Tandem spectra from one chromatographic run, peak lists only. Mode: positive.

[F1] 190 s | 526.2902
m/z 526.295; intensity 100
m/z 418.209; intensity 15
m/z 457.129; intensity 13
m/z 428.877; intensity 12
m/z 236.115; intensity 12
m/z 231.052; intensity 11
m/z 243.043; intensity 11
m/z 330.194; intensity 10
m/z 290.904; intensity 10
m/z 405.162; intensity 10

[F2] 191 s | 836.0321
m/z 808.002; intensity 100
m/z 836.041; intensity 92
m/z 809.028; intensity 19
m/z 228.951; intensity 17
m/z 606.185; intensity 17
m/z 563.067; intensity 15
m/z 696.308; intensity 13
m/z 524.202; intensity 13
m/z 555.229; intensity 12
m/z 693.986; intensity 12

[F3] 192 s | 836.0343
m/z 808.000; intensity 100
m/z 836.035; intensity 58
m/z 809.028; intensity 19
m/z 385.029; intensity 16
m/z 313.138; intensity 16
m/z 536.918; intensity 15
m/z 675.993; intensity 15
m/z 351.248; intensity 15
m/z 597.755; intensity 14
m/z 206.100; intensity 14

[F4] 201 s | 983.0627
m/z 922.011; intensity 100
m/z 923.017; intensity 27
m/z 606.096; intensity 19
m/z 689.433; intensity 18
m/z 759.497; intensity 17
m/z 607.943; intensity 17
m/z 240.107; intensity 17
m/z 355.070; intensity 17
m/z 588.041; intensity 16
m/z 559.113; intensity 16

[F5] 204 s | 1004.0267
m/z 943.995; intensity 100
m/z 752.093; intensity 34
m/z 922.008; intensity 24
m/z 669.080; intensity 21
m/z 548.003; intensity 19
m/z 478.181; intensity 19
m/z 579.048; intensity 18
m/z 760.469; intensity 17
m/z 588.763; intensity 17
m/z 946.003; intensity 16

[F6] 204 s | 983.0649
m/z 922.005; intensity 100
m/z 923.026; intensity 36
m/z 317.134; intensity 19
m/z 836.415; intensity 19
m/z 666.099; intensity 18
m/z 629.425; intensity 16
m/z 605.030; intensity 14
m/z 922.154; intensity 14
m/z 567.899; intensity 13
m/z 616.038; intensity 13

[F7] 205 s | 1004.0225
m/z 944.994; intensity 100
m/z 943.986; intensity 97
m/z 191.071; intensity 64
m/z 698.047; intensity 60
m/z 728.386; intensity 57
m/z 630.614; intensity 56
m/z 668.115; intensity 56
m/z 585.581; intensity 54
m/z 731.118; intensity 54
m/z 598.877; intensity 46

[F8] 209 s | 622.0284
m/z 622.029; intensity 100
m/z 317.066; intensity 17
m/z 540.021; intensity 12
m/z 403.175; intensity 12
m/z 352.217; intensity 11
m/z 194.128; intensity 11
m/z 411.066; intensity 11
m/z 291.011; intensity 11
m/z 481.965; intensity 10
m/z 342.270; intensity 10

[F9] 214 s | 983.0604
m/z 922.013; intensity 100
m/z 923.011; intensity 25
m/z 666.371; intensity 16
m/z 518.353; intensity 14
m/z 612.714; intensity 14
m/z 224.172; intensity 14
m/z 695.315; intensity 13
m/z 320.057; intensity 13
m/z 579.187; intensity 13
m/z 528.171; intensity 12

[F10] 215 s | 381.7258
m/z 359.183; intensity 100
m/z 172.105; intensity 60
m/z 251.081; intensity 60
m/z 331.174; intensity 54
m/z 360.184; intensity 53
m/z 213.120; intensity 52
m/z 262.080; intensity 51
m/z 334.058; intensity 49
m/z 220.031; intensity 49
m/z 303.108; intensity 49

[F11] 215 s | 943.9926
m/z 943.994; intensity 100
m/z 672.225; intensity 11
m/z 902.003; intensity 10
m/z 386.477; intensity 8
m/z 682.687; intensity 8
m/z 499.510; intensity 7
m/z 451.485; intensity 7
m/z 660.917; intensity 7
m/z 719.029; intensity 7
m/z 489.485; intensity 7

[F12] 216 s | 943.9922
m/z 943.988; intensity 100
m/z 395.478; intensity 16
m/z 442.486; intensity 13
m/z 901.998; intensity 13
m/z 195.101; intensity 10
m/z 480.564; intensity 9
m/z 707.147; intensity 8
m/z 722.752; intensity 8
m/z 764.522; intensity 8
m/z 711.094; intensity 8

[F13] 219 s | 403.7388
m/z 196.084; intensity 100
m/z 381.198; intensity 83
m/z 332.167; intensity 59
m/z 326.951; intensity 57
m/z 202.106; intensity 54
m/z 275.095; intensity 53
m/z 178.118; intensity 50
m/z 287.140; intensity 47
m/z 299.130; intensity 44
m/z 321.124; intensity 42

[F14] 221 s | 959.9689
m/z 957.989; intensity 100
m/z 697.976; intensity 23
m/z 399.027; intensity 22
m/z 480.495; intensity 22
m/z 531.285; intensity 21
m/z 577.298; intensity 19
m/z 945.606; intensity 19
m/z 667.009; intensity 19
m/z 783.275; intensity 19
m/z 576.073; intensity 19

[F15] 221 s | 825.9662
m/z 825.971; intensity 100
m/z 822.022; intensity 11
m/z 823.024; intensity 10
m/z 472.998; intensity 8
m/z 327.049; intensity 7
m/z 288.137; intensity 7
m/z 308.187; intensity 7
m/z 370.141; intensity 7
m/z 548.892; intensity 7
m/z 622.493; intensity 6

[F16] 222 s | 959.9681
m/z 957.988; intensity 100
m/z 692.115; intensity 18
m/z 592.071; intensity 18
m/z 695.079; intensity 16
m/z 314.850; intensity 15
m/z 511.485; intensity 14
m/z 957.213; intensity 14
m/z 473.009; intensity 13
m/z 480.469; intensity 13
m/z 630.615; intensity 13

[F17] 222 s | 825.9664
m/z 825.968; intensity 100
m/z 613.167; intensity 9
m/z 469.926; intensity 8
m/z 302.206; intensity 7
m/z 514.048; intensity 7
m/z 822.039; intensity 7
m/z 343.199; intensity 7
m/z 367.237; intensity 7
m/z 567.372; intensity 6
m/z 680.951; intensity 6

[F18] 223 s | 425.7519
m/z 240.110; intensity 100
m/z 424.200; intensity 72
m/z 293.144; intensity 69
m/z 284.136; intensity 69
m/z 303.146; intensity 67
m/z 404.010; intensity 67
m/z 218.095; intensity 59
m/z 357.012; intensity 54
m/z 240.844; intensity 54
m/z 375.117; intensity 53

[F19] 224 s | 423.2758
m/z 337.131; intensity 100
m/z 177.109; intensity 90
m/z 280.076; intensity 84
m/z 215.081; intensity 81
m/z 200.071; intensity 78
m/z 180.105; intensity 75
m/z 406.206; intensity 74
m/z 202.107; intensity 72
m/z 331.215; intensity 71
m/z 242.121; intensity 70

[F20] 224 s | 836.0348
m/z 807.994; intensity 100
m/z 836.024; intensity 56
m/z 833.482; intensity 38
m/z 809.000; intensity 34
m/z 321.151; intensity 20
m/z 372.155; intensity 20
m/z 378.050; intensity 18
m/z 363.825; intensity 17
m/z 642.268; intensity 16
m/z 518.037; intensity 15

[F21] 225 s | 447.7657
m/z 191.083; intensity 100
m/z 321.232; intensity 100
m/z 258.130; intensity 98
m/z 315.166; intensity 95
m/z 281.134; intensity 94
m/z 172.109; intensity 93
m/z 242.182; intensity 92
m/z 260.049; intensity 85
m/z 287.151; intensity 85
m/z 312.133; intensity 84

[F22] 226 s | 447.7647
m/z 425.220; intensity 100
m/z 222.066; intensity 68
m/z 389.075; intensity 55
m/z 347.173; intensity 47
m/z 218.097; intensity 43
m/z 306.150; intensity 42
m/z 313.084; intensity 40
m/z 313.262; intensity 39
m/z 425.722; intensity 39
m/z 277.183; intensity 39

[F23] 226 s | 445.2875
m/z 309.056; intensity 100
m/z 213.032; intensity 97
m/z 426.217; intensity 92
m/z 384.736; intensity 91
m/z 222.033; intensity 87
m/z 251.086; intensity 81
m/z 204.084; intensity 79
m/z 219.019; intensity 77
m/z 197.094; intensity 76
m/z 425.212; intensity 76

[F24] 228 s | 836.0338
m/z 807.995; intensity 100
m/z 836.032; intensity 91
m/z 809.014; intensity 21
m/z 317.080; intensity 19
m/z 434.678; intensity 17
m/z 601.109; intensity 17
m/z 492.083; intensity 17
m/z 566.417; intensity 16
m/z 687.102; intensity 15
m/z 793.240; intensity 15

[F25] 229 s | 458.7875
m/z 305.068; intensity 100
m/z 283.173; intensity 98
m/z 381.162; intensity 92
m/z 215.081; intensity 83
m/z 193.086; intensity 81
m/z 439.182; intensity 81
m/z 375.064; intensity 77
m/z 411.197; intensity 77
m/z 346.124; intensity 70
m/z 185.127; intensity 69

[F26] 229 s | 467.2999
m/z 403.033; intensity 100
m/z 447.232; intensity 100
m/z 301.132; intensity 97
m/z 435.192; intensity 91
m/z 190.123; intensity 87
m/z 299.232; intensity 83
m/z 332.093; intensity 82
m/z 391.124; intensity 80
m/z 177.110; intensity 79
m/z 254.084; intensity 79

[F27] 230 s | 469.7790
m/z 251.058; intensity 100
m/z 286.982; intensity 67
m/z 467.248; intensity 55
m/z 342.214; intensity 53
m/z 451.227; intensity 51
m/z 339.234; intensity 50
m/z 342.101; intensity 45
m/z 329.166; intensity 45
m/z 359.250; intensity 45
m/z 407.144; intensity 44

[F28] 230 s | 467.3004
m/z 225.105; intensity 100
m/z 401.197; intensity 94
m/z 181.064; intensity 93
m/z 437.201; intensity 91
m/z 356.156; intensity 86
m/z 221.144; intensity 81
m/z 426.357; intensity 80
m/z 246.072; intensity 79
m/z 449.257; intensity 79
m/z 257.114; intensity 71

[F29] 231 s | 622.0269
m/z 622.031; intensity 100
m/z 359.123; intensity 17
m/z 539.996; intensity 16
m/z 540.043; intensity 15
m/z 327.078; intensity 14
m/z 357.067; intensity 13
m/z 416.723; intensity 13
m/z 259.079; intensity 13
m/z 425.130; intensity 13
m/z 569.302; intensity 13

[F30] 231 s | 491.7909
m/z 284.141; intensity 100
m/z 379.064; intensity 73
m/z 368.970; intensity 72
m/z 260.193; intensity 71
m/z 476.149; intensity 69
m/z 343.265; intensity 67
m/z 275.085; intensity 66
m/z 419.213; intensity 66
m/z 391.234; intensity 65
m/z 310.092; intensity 63

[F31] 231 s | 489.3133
m/z 365.082; intensity 100
m/z 427.228; intensity 84
m/z 351.194; intensity 83
m/z 218.098; intensity 76
m/z 487.766; intensity 74
m/z 427.043; intensity 73
m/z 262.136; intensity 72
m/z 247.108; intensity 71
m/z 388.099; intensity 68
m/z 487.257; intensity 66

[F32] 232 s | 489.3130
m/z 487.267; intensity 100
m/z 281.139; intensity 78
m/z 325.165; intensity 78
m/z 270.161; intensity 72
m/z 363.153; intensity 71
m/z 278.137; intensity 67
m/z 398.165; intensity 63
m/z 315.059; intensity 60
m/z 330.035; intensity 60
m/z 177.112; intensity 59

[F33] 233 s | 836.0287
m/z 808.005; intensity 100
m/z 836.027; intensity 67
m/z 277.181; intensity 22
m/z 488.562; intensity 20
m/z 229.118; intensity 19
m/z 494.861; intensity 17
m/z 291.157; intensity 16
m/z 706.534; intensity 16
m/z 667.563; intensity 16
m/z 448.523; intensity 16

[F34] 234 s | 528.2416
m/z 528.241; intensity 100
m/z 398.161; intensity 27
m/z 321.149; intensity 26
m/z 250.082; intensity 19
m/z 205.074; intensity 17
m/z 510.226; intensity 15
m/z 178.132; intensity 14
m/z 319.119; intensity 14
m/z 307.120; intensity 13
m/z 238.037; intensity 12

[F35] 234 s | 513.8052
m/z 208.111; intensity 100
m/z 442.989; intensity 93
m/z 511.303; intensity 82
m/z 369.120; intensity 81
m/z 393.200; intensity 79
m/z 491.253; intensity 79
m/z 349.148; intensity 77
m/z 221.151; intensity 76
m/z 338.993; intensity 74
m/z 453.952; intensity 70

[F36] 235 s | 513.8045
m/z 344.958; intensity 100
m/z 437.197; intensity 97
m/z 210.122; intensity 95
m/z 231.130; intensity 94
m/z 331.187; intensity 94
m/z 259.201; intensity 90
m/z 315.157; intensity 86
m/z 300.115; intensity 81
m/z 368.224; intensity 80
m/z 265.143; intensity 78

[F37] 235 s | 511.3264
m/z 451.500; intensity 100
m/z 368.972; intensity 94
m/z 509.284; intensity 77
m/z 495.233; intensity 64
m/z 303.164; intensity 61
m/z 319.205; intensity 61
m/z 329.141; intensity 61
m/z 363.905; intensity 61
m/z 227.050; intensity 60
m/z 449.190; intensity 57

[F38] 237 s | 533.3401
m/z 395.488; intensity 100
m/z 291.151; intensity 65
m/z 481.322; intensity 58
m/z 353.115; intensity 53
m/z 305.104; intensity 53
m/z 352.007; intensity 51
m/z 392.864; intensity 50
m/z 341.032; intensity 49
m/z 517.311; intensity 47
m/z 286.080; intensity 47

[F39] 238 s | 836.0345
m/z 836.023; intensity 100
m/z 808.009; intensity 95
m/z 514.246; intensity 22
m/z 295.130; intensity 22
m/z 833.307; intensity 20
m/z 368.111; intensity 19
m/z 593.085; intensity 18
m/z 604.661; intensity 17
m/z 527.098; intensity 16
m/z 809.006; intensity 15

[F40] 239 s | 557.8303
m/z 287.144; intensity 100
m/z 433.470; intensity 82
m/z 413.172; intensity 78
m/z 501.977; intensity 76
m/z 361.659; intensity 72
m/z 468.247; intensity 70
m/z 306.085; intensity 61
m/z 556.248; intensity 61
m/z 450.553; intensity 61
m/z 504.207; intensity 61

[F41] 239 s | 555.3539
m/z 177.112; intensity 100
m/z 201.130; intensity 61
m/z 309.042; intensity 58
m/z 308.027; intensity 50
m/z 355.063; intensity 46
m/z 435.705; intensity 45
m/z 365.121; intensity 44
m/z 535.286; intensity 42
m/z 351.143; intensity 40
m/z 422.116; intensity 39

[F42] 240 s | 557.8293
m/z 357.072; intensity 100
m/z 199.090; intensity 91
m/z 391.193; intensity 89
m/z 416.047; intensity 85
m/z 199.120; intensity 81
m/z 391.996; intensity 78
m/z 491.025; intensity 67
m/z 238.113; intensity 65
m/z 330.980; intensity 62
m/z 327.194; intensity 61

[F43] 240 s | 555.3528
m/z 495.093; intensity 100
m/z 375.197; intensity 95
m/z 404.097; intensity 92
m/z 459.286; intensity 89
m/z 466.809; intensity 82
m/z 412.164; intensity 76
m/z 481.261; intensity 72
m/z 400.204; intensity 67
m/z 240.975; intensity 66
m/z 424.995; intensity 66

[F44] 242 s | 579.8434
m/z 197.107; intensity 100
m/z 375.206; intensity 99
m/z 399.034; intensity 97
m/z 369.051; intensity 89
m/z 328.065; intensity 88
m/z 377.080; intensity 81
m/z 345.064; intensity 79
m/z 467.230; intensity 79
m/z 177.137; intensity 78
m/z 331.183; intensity 77

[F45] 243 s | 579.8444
m/z 424.479; intensity 100
m/z 473.083; intensity 85
m/z 337.098; intensity 82
m/z 491.088; intensity 82
m/z 432.011; intensity 80
m/z 310.196; intensity 79
m/z 325.728; intensity 79
m/z 455.091; intensity 78
m/z 457.280; intensity 76
m/z 331.010; intensity 75

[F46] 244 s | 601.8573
m/z 451.134; intensity 100
m/z 177.117; intensity 94
m/z 415.224; intensity 69
m/z 473.175; intensity 66
m/z 514.541; intensity 62
m/z 489.496; intensity 60
m/z 440.180; intensity 58
m/z 495.244; intensity 57
m/z 350.129; intensity 57
m/z 305.157; intensity 55

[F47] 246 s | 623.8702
m/z 622.032; intensity 100
m/z 199.095; intensity 17
m/z 463.255; intensity 15
m/z 175.094; intensity 15
m/z 220.118; intensity 15
m/z 422.129; intensity 15
m/z 591.491; intensity 15
m/z 450.150; intensity 13
m/z 609.176; intensity 13
m/z 435.232; intensity 13

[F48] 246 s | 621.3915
m/z 306.148; intensity 100
m/z 523.124; intensity 93
m/z 286.999; intensity 86
m/z 479.254; intensity 85
m/z 257.937; intensity 83
m/z 203.124; intensity 82
m/z 325.132; intensity 78
m/z 343.085; intensity 77
m/z 275.153; intensity 75
m/z 476.236; intensity 72

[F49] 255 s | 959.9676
m/z 957.995; intensity 100
m/z 580.022; intensity 14
m/z 661.583; intensity 14
m/z 693.690; intensity 14
m/z 694.324; intensity 14
m/z 293.024; intensity 13
m/z 690.688; intensity 13
m/z 664.555; intensity 13
m/z 591.231; intensity 12
m/z 689.054; intensity 11

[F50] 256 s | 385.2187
m/z 385.219; intensity 100
m/z 331.135; intensity 57
m/z 313.125; intensity 52
m/z 314.126; intensity 35
m/z 235.084; intensity 21
m/z 257.114; intensity 21
m/z 332.143; intensity 21
m/z 295.157; intensity 19
m/z 244.201; intensity 18
m/z 240.092; intensity 16

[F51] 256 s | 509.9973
m/z 442.493; intensity 100
m/z 422.077; intensity 64
m/z 451.497; intensity 61
m/z 348.978; intensity 59
m/z 368.998; intensity 59
m/z 461.239; intensity 53
m/z 368.970; intensity 53
m/z 393.206; intensity 53
m/z 438.150; intensity 53
m/z 397.486; intensity 52

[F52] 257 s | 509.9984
m/z 424.485; intensity 100
m/z 345.094; intensity 88
m/z 410.192; intensity 73
m/z 379.459; intensity 67
m/z 299.205; intensity 66
m/z 451.490; intensity 61
m/z 386.991; intensity 58
m/z 187.098; intensity 56
m/z 453.286; intensity 55
m/z 291.932; intensity 53

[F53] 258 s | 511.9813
m/z 509.276; intensity 100
m/z 442.483; intensity 50
m/z 510.282; intensity 43
m/z 177.115; intensity 35
m/z 188.103; intensity 34
m/z 453.268; intensity 34
m/z 478.212; intensity 29
m/z 433.947; intensity 28
m/z 386.471; intensity 26
m/z 219.175; intensity 26

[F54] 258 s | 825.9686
m/z 825.966; intensity 100
m/z 421.120; intensity 8
m/z 276.203; intensity 7
m/z 530.297; intensity 7
m/z 249.097; intensity 6
m/z 273.104; intensity 6
m/z 436.431; intensity 6
m/z 621.188; intensity 5
m/z 822.010; intensity 5
m/z 451.108; intensity 5

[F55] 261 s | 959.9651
m/z 957.990; intensity 100
m/z 606.248; intensity 25
m/z 764.198; intensity 18
m/z 206.895; intensity 17
m/z 586.196; intensity 16
m/z 813.561; intensity 13
m/z 337.142; intensity 13
m/z 469.250; intensity 13
m/z 294.131; intensity 11
m/z 633.233; intensity 11

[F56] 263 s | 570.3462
m/z 393.212; intensity 100
m/z 473.235; intensity 71
m/z 427.218; intensity 67
m/z 432.109; intensity 66
m/z 451.502; intensity 65
m/z 304.179; intensity 62
m/z 449.222; intensity 62
m/z 282.159; intensity 58
m/z 223.156; intensity 57
m/z 287.112; intensity 55

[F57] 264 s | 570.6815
m/z 265.167; intensity 100
m/z 189.135; intensity 87
m/z 397.285; intensity 87
m/z 437.242; intensity 82
m/z 398.688; intensity 79
m/z 403.391; intensity 79
m/z 552.802; intensity 78
m/z 234.147; intensity 77
m/z 177.122; intensity 75
m/z 178.908; intensity 75

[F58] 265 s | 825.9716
m/z 825.968; intensity 100
m/z 822.039; intensity 12
m/z 761.594; intensity 9
m/z 419.850; intensity 8
m/z 625.839; intensity 7
m/z 538.178; intensity 7
m/z 324.097; intensity 7
m/z 531.293; intensity 7
m/z 486.207; intensity 7
m/z 438.089; intensity 6

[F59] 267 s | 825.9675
m/z 825.964; intensity 100
m/z 822.020; intensity 27
m/z 622.106; intensity 11
m/z 266.111; intensity 9
m/z 230.855; intensity 9
m/z 519.204; intensity 8
m/z 581.943; intensity 8
m/z 389.942; intensity 8
m/z 411.198; intensity 8
m/z 690.339; intensity 8

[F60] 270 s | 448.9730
m/z 235.981; intensity 100
m/z 237.975; intensity 11
m/z 236.978; intensity 10
m/z 225.093; intensity 7
m/z 367.172; intensity 5
m/z 235.129; intensity 5
m/z 218.054; intensity 5
m/z 207.114; intensity 4
m/z 297.956; intensity 4
m/z 239.094; intensity 4

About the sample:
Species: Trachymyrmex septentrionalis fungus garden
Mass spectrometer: maXis
Extract: dichloromethane/methanol
Method: C18 reversed phase, ESI, maXis Q-TOF
Material: fungus garden
Data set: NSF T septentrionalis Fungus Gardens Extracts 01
